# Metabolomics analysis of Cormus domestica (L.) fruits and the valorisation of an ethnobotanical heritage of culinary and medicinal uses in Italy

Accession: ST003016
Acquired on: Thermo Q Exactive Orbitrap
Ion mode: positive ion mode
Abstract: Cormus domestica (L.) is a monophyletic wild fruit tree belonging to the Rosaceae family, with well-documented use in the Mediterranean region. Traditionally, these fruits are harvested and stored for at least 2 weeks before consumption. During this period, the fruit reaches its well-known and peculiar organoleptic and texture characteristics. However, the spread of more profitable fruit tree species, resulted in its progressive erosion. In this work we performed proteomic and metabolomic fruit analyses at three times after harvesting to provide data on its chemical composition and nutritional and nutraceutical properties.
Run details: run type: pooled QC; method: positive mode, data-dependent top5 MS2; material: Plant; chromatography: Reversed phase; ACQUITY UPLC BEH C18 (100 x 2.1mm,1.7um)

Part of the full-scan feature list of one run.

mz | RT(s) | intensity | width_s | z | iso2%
151.1479 | 462 | 4.2e6 | 3 | 1 | -
229.1796 | 462 | 3.2e6 | 4 | - | -
169.1584 | 462 | 2.0e6 | 3 | - | -
814.5772 | 462 | 1.6e6 | 5 | 2 | -
337.1982 | 462 | 1.4e6 | 6 | - | -
215.1639 | 462 | 1.4e6 | 4 | - | -
529.0667 | 462 | 1.0e6 | 4 | 3 | -
550.7145 | 462 | 8.9e5 | 3 | 3 | -
232.1905 | 462 | 8.3e5 | 3 | - | -
792.5952 | 462 | 7.4e5 | 3 | 2 | -
259.1283 | 462 | 5.9e5 | 3 | - | -
803.5863 | 462 | 5.5e5 | 3 | 2 | -
313.1619 | 463 | 5.7e5 | 3 | - | -
143.0336 | 464 | 9.8e5 | 103 | - | -
115.0388 | 464 | 8.8e5 | 9 | - | -
363.1774 | 464 | 7.4e5 | 5 | - | -
263.1615 | 465 | 2.0e6 | 4 | - | -
186.2214 | 465 | 1.9e6 | 3 | - | -
233.1508 | 465 | 1.2e6 | 3 | - | -
437.2142 | 465 | 8.9e5 | 5 | - | -
183.1378 | 465 | 8.5e5 | 6 | - | -
193.1585 | 465 | 7.7e5 | 6 | - | -
185.1533 | 465 | 6.9e5 | 6 | - | -
239.1614 | 466 | 3.7e6 | 4 | - | -
241.1406 | 466 | 1.7e6 | 10 | - | -
197.1535 | 466 | 1.2e6 | 9 | - | -
244.2269 | 466 | 1.1e6 | 3 | - | -
566.4273 | 466 | 9.8e5 | 4 | 3 | -
247.1300 | 466 | 5.6e5 | 6 | - | -
223.1682 | 467 | 1.9e6 | 6 | - | -
588.4092 | 467 | 1.1e6 | 4 | 3 | -
261.1458 | 467 | 1.1e6 | 7 | - | -
205.1584 | 467 | 7.7e5 | 6 | - | -
871.1189 | 467 | 7.3e5 | 4 | 2 | -
359.2036 | 468 | 9.3e5 | 3 | - | -
277.1772 | 469 | 6.8e6 | 4 | 1 | -
255.1951 | 469 | 3.9e6 | 4 | 1 | -
237.1845 | 469 | 1.3e6 | 6 | - | -
325.1619 | 469 | 1.1e6 | 5 | - | -
300.2531 | 469 | 8.9e5 | 4 | - | -
274.2737 | 469 | 5.5e5 | 6 | - | -
321.2033 | 470 | 7.4e5 | 6 | - | -
369.2247 | 470 | 6.0e5 | 24 | - | -
197.1646 | 470 | 5.8e5 | 3 | - | -
277.1408 | 470 | 2.8e6 | 4 | - | -
255.1587 | 470 | 2.4e6 | 4 | - | -
172.2057 | 470 | 9.3e5 | 4 | - | -
272.1853 | 470 | 8.3e5 | 3 | - | -
256.0457 | 471 | 1.7e6 | 4 | - | -
278.0277 | 471 | 1.6e6 | 4 | - | -
626.1039 | 471 | 9.3e5 | 4 | 3 | -
604.1218 | 471 | 8.5e5 | 3 | 3 | -
619.1110 | 471 | 6.1e5 | 3 | - | -
334.2737 | 472 | 7.1e5 | 5 | - | -
339.2142 | 472 | 6.2e5 | 23 | - | -
267.1928 | 473 | 2.8e6 | 4 | - | -
246.2425 | 474 | 8.6e5 | 3 | - | -
115.0388 | 474 | 8.2e5 | 9 | - | -
266.1724 | 475 | 7.2e6 | 4 | - | -
226.1798 | 475 | 5.0e6 | 4 | - | -
336.2893 | 475 | 8.7e5 | 4 | - | -
423.2350 | 475 | 7.5e5 | 21 | - | -
289.1771 | 475 | 6.6e5 | 3 | - | -
664.1326 | 475 | 6.1e5 | 3 | - | -
187.1802 | 475 | 8.5e5 | 3 | - | -
642.1514 | 475 | 5.7e5 | 3 | - | -
346.3101 | 476 | 6.7e6 | 10 | - | -
211.1299 | 476 | 1.7e6 | 4 | - | -
249.1846 | 477 | 1.7e6 | 4 | - | -
202.2163 | 477 | 1.6e6 | 3 | - | -
184.9853 | 477 | 1.3e6 | 166 | - | -
210.9991 | 477 | 1.0e6 | 4 | - | -
271.1665 | 477 | 8.1e5 | 6 | - | -
125.9861 | 478 | 4.7e6 | 145 | - | -
351.1775 | 478 | 2.9e6 | 8 | 1 | -
262.0329 | 478 | 2.7e6 | 4 | - | -
237.1457 | 478 | 2.5e6 | 6 | 1 | -
240.0508 | 478 | 1.3e6 | 4 | - | -
367.2089 | 478 | 1.1e6 | 36 | - | -
229.1795 | 478 | 1.1e6 | 6 | - | -
250.1775 | 479 | 6.7e6 | 4 | 1 | -
247.1302 | 479 | 2.3e6 | 4 | - | -
151.9495 | 479 | 2.0e6 | 246 | - | -
347.3135 | 479 | 1.8e6 | 9 | - | -
225.1485 | 479 | 1.2e6 | 4 | - | -
266.1515 | 479 | 6.9e5 | 3 | - | -
279.0931 | 479 | 6.1e6 | 4 | 1 | -
301.0750 | 479 | 3.2e6 | 4 | 1 | -
165.1272 | 479 | 1.6e6 | 4 | - | -
228.2319 | 479 | 9.8e5 | 4 | - | -
323.1462 | 479 | 5.6e5 | 7 | - | -
141.9584 | 480 | 2.8e6 | 86 | - | -
249.1457 | 480 | 8.7e5 | 6 | - | -
447.2923 | 481 | 1.4e6 | 7 | 1 | -
295.1878 | 482 | 2.0e6 | 5 | - | -
225.1957 | 482 | 9.5e5 | 4 | - | -
115.0388 | 482 | 8.5e5 | 10 | - | -
226.1223 | 483 | 2.6e6 | 3 | - | -
248.1043 | 483 | 2.6e6 | 3 | 1 | -
323.1827 | 483 | 9.4e5 | 23 | - | -
198.1850 | 483 | 9.2e5 | 4 | - | -
335.2189 | 483 | 9.1e5 | 5 | - | -
347.1825 | 483 | 8.5e5 | 6 | - | -
194.1513 | 483 | 3.3e6 | 3 | - | -
223.1689 | 484 | 1.8e6 | 3 | - | -
239.1250 | 485 | 5.5e6 | 4 | 1 | -
217.1432 | 485 | 2.8e6 | 4 | - | -
383.1674 | 485 | 1.4e6 | 4 | - | -
411.2351 | 485 | 8.8e5 | 13 | - | -
321.1669 | 485 | 8.2e5 | 6 | - | -
363.2137 | 485 | 8.1e5 | 9 | - | -
261.1459 | 486 | 2.1e6 | 4 | - | -
245.1509 | 486 | 1.8e6 | 6 | 1 | -
247.1665 | 486 | 1.7e6 | 6 | - | -
207.1740 | 486 | 1.0e6 | 6 | - | -
225.1846 | 486 | 7.4e5 | 14 | - | -
346.3101 | 487 | 4.1e6 | 4 | - | -
267.1928 | 487 | 2.5e6 | 4 | - | -
239.1636 | 487 | 1.4e6 | 6 | - | -
105.0333 | 487 | 1.3e6 | 3 | - | -
362.3050 | 487 | 1.1e6 | 5 | - | -
205.1584 | 487 | 8.1e5 | 5 | - | -
221.1535 | 487 | 7.2e5 | 5 | - | -
349.1982 | 487 | 1.0e6 | 16 | - | -
243.1952 | 487 | 1.0e6 | 4 | - | -
281.2085 | 487 | 7.5e5 | 5 | - | -
305.2084 | 487 | 5.7e5 | 6 | - | -
251.1614 | 488 | 2.7e6 | 5 | - | -
291.1564 | 488 | 1.9e6 | 4 | - | -
269.1744 | 488 | 1.4e6 | 4 | - | -
317.1357 | 488 | 1.1e6 | 3 | - | -
247.1301 | 488 | 8.9e5 | 4 | - | -
207.1380 | 488 | 6.8e5 | 3 | - | -
348.3257 | 489 | 6.0e6 | 7 | 1 | -
319.1876 | 489 | 1.2e6 | 10 | - | -
527.3340 | 489 | 1.0e6 | 4 | - | -
235.1300 | 490 | 1.0e6 | 6 | - | -
195.1379 | 490 | 9.8e5 | 8 | - | -
308.1852 | 491 | 1.7e6 | 3 | - | -
367.1724 | 491 | 1.4e6 | 4 | - | -
330.1673 | 491 | 1.2e6 | 4 | - | -
195.1017 | 491 | 1.1e6 | 3 | - | -
149.0959 | 491 | 6.5e5 | 4 | - | -
355.2452 | 492 | 7.5e5 | 3 | - | -
253.1407 | 492 | 1.4e6 | 5 | - | -
194.1175 | 492 | 1.2e6 | 5 | - | -
263.0558 | 492 | 5.7e5 | 19 | - | -
271.1877 | 493 | 7.1e6 | 5 | 1 | -
249.2058 | 493 | 1.8e6 | 4 | - | -
246.2425 | 493 | 1.5e6 | 3 | - | -
425.2142 | 493 | 1.1e6 | 15 | 1 | -
227.1639 | 493 | 9.3e5 | 7 | - | -
346.3101 | 494 | 4.3e6 | 3 | 1 | -
348.9897 | 494 | 1.7e6 | 5 | - | -
350.9867 | 494 | 1.6e6 | 5 | - | -
329.0048 | 494 | 1.3e6 | 4 | - | -
327.0078 | 494 | 1.3e6 | 5 | - | -
193.1194 | 494 | 1.1e6 | 3 | - | -
115.0387 | 494 | 7.3e5 | 7 | - | -
255.1563 | 495 | 6.5e6 | 4 | 1 | -
171.1377 | 496 | 1.3e6 | 6 | - | -
233.1744 | 496 | 7.7e5 | 3 | - | -
423.1986 | 496 | 6.7e5 | 6 | - | -
407.2401 | 496 | 5.5e5 | 49 | - | -
237.1457 | 496 | 2.6e6 | 5 | - | -
149.0231 | 496 | 2.5e6 | 5 | - | -
277.1431 | 496 | 2.4e6 | 4 | - | -
197.1507 | 496 | 1.7e6 | 3 | - | -
311.1827 | 496 | 1.2e6 | 5 | - | -
160.0053 | 496 | 9.6e5 | 176 | - | -
215.1639 | 496 | 8.5e5 | 5 | - | -
364.3206 | 496 | 6.4e5 | 6 | - | -
181.0495 | 496 | 5.6e5 | 6 | - | -
172.1693 | 497 | 2.3e6 | 5 | - | -
194.1512 | 497 | 8.0e5 | 4 | - | -
213.1846 | 497 | 6.3e5 | 11 | - | -
353.2295 | 498 | 4.0e6 | 6 | 1 | -
267.1564 | 498 | 2.6e6 | 4 | - | -
163.0387 | 498 | 1.5e6 | 6 | - | -
295.2265 | 498 | 1.0e6 | 5 | - | -
348.2741 | 498 | 9.4e5 | 5 | - | -
181.1584 | 498 | 7.4e5 | 9 | - | -
273.2058 | 498 | 5.7e5 | 4 | - | -
259.0939 | 499 | 2.4e6 | 4 | - | -
409.2193 | 499 | 1.4e6 | 14 | 1 | -
275.1615 | 500 | 3.7e6 | 5 | 1 | -
276.2684 | 500 | 3.7e6 | 4 | - | -
253.1796 | 500 | 2.4e6 | 4 | 1 | -
235.1681 | 500 | 9.4e5 | 11 | - | -
263.1252 | 500 | 3.0e6 | 4 | - | -
527.3340 | 500 | 2.7e6 | 5 | 1 | -
181.1221 | 500 | 1.5e6 | 5 | - | -
351.2139 | 500 | 1.3e6 | 11 | - | -
115.0388 | 500 | 7.3e5 | 8 | - | -
505.3520 | 500 | 5.9e5 | 3 | - | -
367.1723 | 501 | 9.4e5 | 6 | - | -
346.3101 | 502 | 4.7e6 | 3 | - | -
299.1827 | 502 | 2.4e6 | 3 | - | -
250.1184 | 502 | 7.4e5 | 3 | - | -
333.1669 | 502 | 6.7e5 | 3 | - | -
280.9952 | 502 | 5.7e5 | 95 | - | -
321.2034 | 503 | 9.1e5 | 10 | - | -
244.2268 | 504 | 2.0e6 | 4 | - | -
305.2084 | 504 | 1.3e6 | 5 | - | -
311.2193 | 504 | 1.3e6 | 5 | - | -
191.1791 | 504 | 1.2e6 | 6 | - | -
272.2581 | 504 | 9.5e5 | 3 | - | -
253.2158 | 504 | 7.1e5 | 5 | - | -
271.2265 | 504 | 6.9e5 | 6 | - | -
255.1563 | 504 | 5.5e6 | 5 | 1 | -
187.1326 | 504 | 1.4e6 | 6 | - | -
201.1482 | 504 | 1.4e6 | 5 | - | -
151.1479 | 504 | 7.4e5 | 5 | - | -
348.3257 | 505 | 3.1e6 | 3 | 1 | -
267.1563 | 505 | 1.3e6 | 4 | - | -
307.1877 | 506 | 1.7e6 | 6 | - | -
385.2192 | 506 | 1.0e6 | 3 | - | -
170.0962 | 506 | 8.6e5 | 7 | - | -
299.2213 | 506 | 5.5e5 | 6 | - | -
309.2034 | 507 | 1.9e6 | 4 | - | -
227.1638 | 508 | 2.5e6 | 5 | - | -
209.1535 | 508 | 1.1e6 | 5 | - | -
118.9789 | 509 | 5.5e6 | 148 | - | -
351.1774 | 509 | 1.9e6 | 4 | 1 | -
343.2088 | 509 | 1.2e6 | 3 | - | -
249.1094 | 509 | 1.2e6 | 3 | - | -
505.3340 | 509 | 8.1e5 | 6 | - | -
219.0263 | 509 | 5.8e5 | 101 | - | -
141.9584 | 509 | 2.9e6 | 28 | - | -
317.1357 | 509 | 1.8e6 | 4 | - | -
127.9791 | 509 | 1.7e6 | 182 | - | -
277.1789 | 509 | 1.7e6 | 5 | - | -
243.1952 | 509 | 5.5e5 | 7 | - | -
129.0520 | 510 | 4.7e6 | 102 | - | -
132.9581 | 510 | 4.4e6 | 147 | - | -
143.1065 | 510 | 4.1e6 | 4 | - | -
317.1721 | 510 | 2.9e6 | 4 | 1 | -
173.9847 | 511 | 4.7e6 | 61 | - | -
437.1930 | 511 | 3.2e6 | 3 | - | -
269.1723 | 512 | 8.5e5 | 6 | - | -
377.2294 | 512 | 5.9e5 | 20 | - | -
252.2319 | 513 | 3.6e6 | 3 | - | -
348.3258 | 513 | 3.5e6 | 3 | 1 | -
306.2636 | 513 | 1.4e6 | 3 | - | -
319.1878 | 513 | 7.8e5 | 6 | - | -
346.3102 | 513 | 6.2e6 | 3 | - | -
307.2241 | 513 | 6.0e6 | 3 | 1 | -
181.1221 | 513 | 1.9e6 | 4 | - | -
267.2316 | 513 | 1.2e6 | 3 | - | -
311.2193 | 513 | 9.1e5 | 5 | - | -
203.1038 | 513 | 8.7e5 | 3 | - | -
105.0334 | 514 | 2.5e6 | 4 | - | -
162.9914 | 514 | 1.4e6 | 16 | - | -
167.0702 | 514 | 1.1e6 | 4 | - | -
263.1616 | 514 | 1.1e6 | 5 | - | -
228.2320 | 514 | 9.9e5 | 4 | - | -
383.1994 | 514 | 7.6e5 | 3 | - | -
333.1670 | 515 | 8.7e5 | 3 | - | -
341.1568 | 516 | 5.5e6 | 4 | 1 | -
319.1750 | 516 | 9.9e5 | 3 | - | -
275.1615 | 517 | 2.3e6 | 4 | - | -
253.1796 | 517 | 1.5e6 | 4 | - | -
353.2296 | 517 | 1.4e6 | 4 | - | -
615.4033 | 517 | 2.4e6 | 3 | 1 | -
637.3851 | 517 | 1.5e6 | 3 | - | -
327.1784 | 517 | 1.1e6 | 4 | - | -
337.1043 | 517 | 9.5e5 | 3 | - | -
308.1851 | 517 | 9.3e5 | 3 | - | -
258.2789 | 517 | 8.9e5 | 4 | - | -
393.2243 | 517 | 7.9e5 | 31 | - | -
228.2683 | 518 | 6.9e5 | 3 | - | -
253.1407 | 519 | 5.4e6 | 4 | - | -
335.2190 | 519 | 3.8e6 | 8 | 1 | -
129.1272 | 519 | 2.9e6 | 4 | - | -
231.1588 | 519 | 2.4e6 | 4 | - | -
281.1721 | 519 | 1.1e6 | 8 | - | -
313.2370 | 519 | 9.7e5 | 9 | - | -
299.1616 | 520 | 4.9e6 | 3 | - | -
221.1171 | 520 | 2.0e6 | 3 | - | -
277.1792 | 520 | 1.4e6 | 3 | - | -
361.2345 | 520 | 9.3e5 | 5 | - | -
221.1507 | 520 | 9.2e5 | 5 | - | -
199.1690 | 521 | 5.0e6 | 4 | 1 | -
274.2738 | 521 | 4.0e6 | 4 | - | -
111.1167 | 521 | 4.0e6 | 4 | - | -
267.1565 | 521 | 1.4e6 | 4 | - | -
349.1982 | 521 | 1.3e6 | 5 | - | -
217.1796 | 521 | 1.0e6 | 4 | - | -
301.1320 | 521 | 5.7e5 | 4 | - | -
251.1978 | 521 | 1.7e6 | 5 | - | -
348.3258 | 522 | 4.3e6 | 3 | 1 | -
140.0680 | 522 | 1.4e6 | 101 | - | -
318.3000 | 522 | 1.4e6 | 3 | - | -
172.1693 | 523 | 3.3e6 | 3 | - | -
141.9584 | 523 | 2.7e6 | 13 | - | -
162.9914 | 523 | 1.5e6 | 9 | - | -
194.1513 | 523 | 1.2e6 | 3 | - | -
290.2840 | 524 | 2.0e6 | 3 | - | -
273.1095 | 524 | 1.4e6 | 3 | - | -
393.2607 | 524 | 6.4e5 | 8 | - | -
302.2840 | 524 | 5.9e5 | 6 | - | -
317.2084 | 525 | 1.2e6 | 6 | - | -
119.0842 | 525 | 1.0e6 | 5 | - | -
476.2639 | 525 | 4.9e6 | 4 | 1 | -
446.2534 | 525 | 4.6e6 | 5 | 1 | -
444.2375 | 525 | 2.8e6 | 4 | 1 | -
462.2482 | 525 | 2.8e6 | 4 | 1 | -
338.2605 | 525 | 2.0e6 | 9 | 1 | 26
272.2582 | 525 | 1.1e6 | 3 | - | -
362.3050 | 525 | 6.4e5 | 3 | - | -
135.0801 | 526 | 3.4e6 | 4 | - | -
499.1634 | 526 | 2.9e6 | 3 | - | -
243.0957 | 526 | 2.5e6 | 4 | - | -
281.1382 | 526 | 2.1e6 | 4 | - | -
329.2297 | 526 | 6.8e5 | 4 | - | -
490.2793 | 526 | 5.7e5 | 3 | - | -
488.3002 | 527 | 2.3e6 | 4 | - | -
502.2795 | 527 | 5.5e5 | 4 | - | -
197.1534 | 528 | 9.7e5 | 4 | - | -
228.2319 | 528 | 7.1e5 | 5 | - | -
132.9827 | 528 | 5.7e5 | 199 | - | -
173.9847 | 529 | 4.2e6 | 6 | - | -
211.1690 | 529 | 9.3e5 | 12 | - | -
270.2789 | 529 | 7.7e5 | 4 | - | -
233.1510 | 529 | 6.5e5 | 7 | - | -
411.2352 | 529 | 5.5e5 | 5 | - | -
348.3258 | 530 | 5.4e6 | 3 | 1 | -
318.2789 | 530 | 2.0e6 | 4 | - | -
207.1351 | 530 | 1.5e6 | 3 | - | -
249.1458 | 530 | 1.1e6 | 4 | - | -
227.1639 | 530 | 7.6e5 | 5 | - | -
167.1428 | 530 | 5.6e5 | 5 | - | -
223.1665 | 531 | 2.1e6 | 3 | - | -
321.1670 | 531 | 1.0e6 | 3 | - | -
263.1978 | 531 | 9.6e5 | 12 | - | -
509.3236 | 531 | 8.2e5 | 3 | - | -
252.2295 | 532 | 6.2e6 | 4 | 1 | -
323.2190 | 532 | 3.7e6 | 7 | 1 | -
335.2189 | 532 | 1.8e6 | 6 | 1 | -
162.9914 | 532 | 1.5e6 | 25 | - | -
527.3342 | 532 | 1.3e6 | 3 | - | -
212.2370 | 532 | 1.3e6 | 4 | - | -
186.2214 | 532 | 1.2e6 | 3 | - | -
295.2265 | 532 | 1.2e6 | 14 | - | -
333.2033 | 532 | 1.1e6 | 5 | - | -
183.1741 | 532 | 6.4e5 | 6 | - | -
165.1635 | 532 | 5.6e5 | 10 | - | -
296.2195 | 533 | 2.8e6 | 3 | - | -
301.2847 | 533 | 1.6e6 | 4 | - | -
228.1958 | 533 | 1.5e6 | 4 | - | -
243.1354 | 533 | 6.2e5 | 6 | - | -
186.1850 | 533 | 1.5e6 | 4 | - | -
330.2635 | 533 | 6.7e5 | 4 | - | -
241.1770 | 534 | 1.4e6 | 5 | - | -
361.1981 | 534 | 1.4e6 | 3 | - | -
247.1666 | 534 | 9.9e5 | 5 | - | -
367.2453 | 534 | 8.0e5 | 27 | - | -
211.2054 | 534 | 5.7e5 | 7 | - | -
102.1276 | 535 | 5.4e6 | 146 | - | -
173.9847 | 535 | 4.0e6 | 96 | - | -
271.2265 | 535 | 2.8e6 | 7 | - | -
141.9583 | 535 | 2.2e6 | 3 | - | -
237.1457 | 535 | 1.3e6 | 5 | - | -
254.2475 | 536 | 5.7e6 | 4 | - | -
90.9765 | 536 | 4.5e6 | 73 | - | -
257.2108 | 536 | 1.6e6 | 7 | 1 | -
265.1407 | 536 | 8.3e5 | 6 | - | -
265.1771 | 537 | 2.1e6 | 6 | 1 | -
198.1850 | 537 | 1.1e6 | 3 | - | -
243.1952 | 537 | 5.8e5 | 6 | - | -
299.1615 | 538 | 6.7e6 | 3 | - | -
249.1822 | 538 | 6.6e6 | 3 | 1 | -
221.1170 | 538 | 2.6e6 | 3 | - | -
294.2061 | 538 | 2.6e6 | 2 | - | -
191.1792 | 538 | 1.6e6 | 3 | - | -
337.2345 | 538 | 1.3e6 | 10 | - | -
209.1897 | 538 | 1.3e6 | 3 | - | -
135.1166 | 538 | 1.0e6 | 4 | - | -
381.2609 | 538 | 8.1e5 | 8 | - | -
331.1876 | 538 | 7.7e5 | 3 | - | -
241.2159 | 538 | 6.6e5 | 12 | - | -
161.0958 | 538 | 6.0e5 | 4 | - | -
283.1877 | 538 | 9.7e5 | 4 | - | -
259.1302 | 538 | 7.7e5 | 3 | - | -
229.1795 | 538 | 5.5e5 | 6 | - | -
319.2241 | 539 | 6.1e6 | 4 | 1 | -
297.2422 | 539 | 3.0e6 | 5 | 1 | -
141.9583 | 539 | 2.4e6 | 3 | - | -
311.1613 | 539 | 1.4e6 | 7 | - | -
267.1564 | 539 | 1.4e6 | 6 | - | -
289.1793 | 539 | 1.0e6 | 7 | - | -
365.2294 | 539 | 7.7e5 | 23 | - | -
325.2357 | 539 | 5.9e5 | 33 | - | -
359.2400 | 540 | 5.6e6 | 3 | - | -
354.2847 | 540 | 3.8e6 | 3 | - | -
415.2111 | 540 | 2.9e6 | 3 | 1 | -
149.0959 | 540 | 2.4e6 | 3 | - | -
453.1670 | 540 | 1.8e6 | 3 | - | -
230.2476 | 541 | 6.6e6 | 3 | 1 | -
219.0262 | 541 | 5.7e5 | 39 | - | -
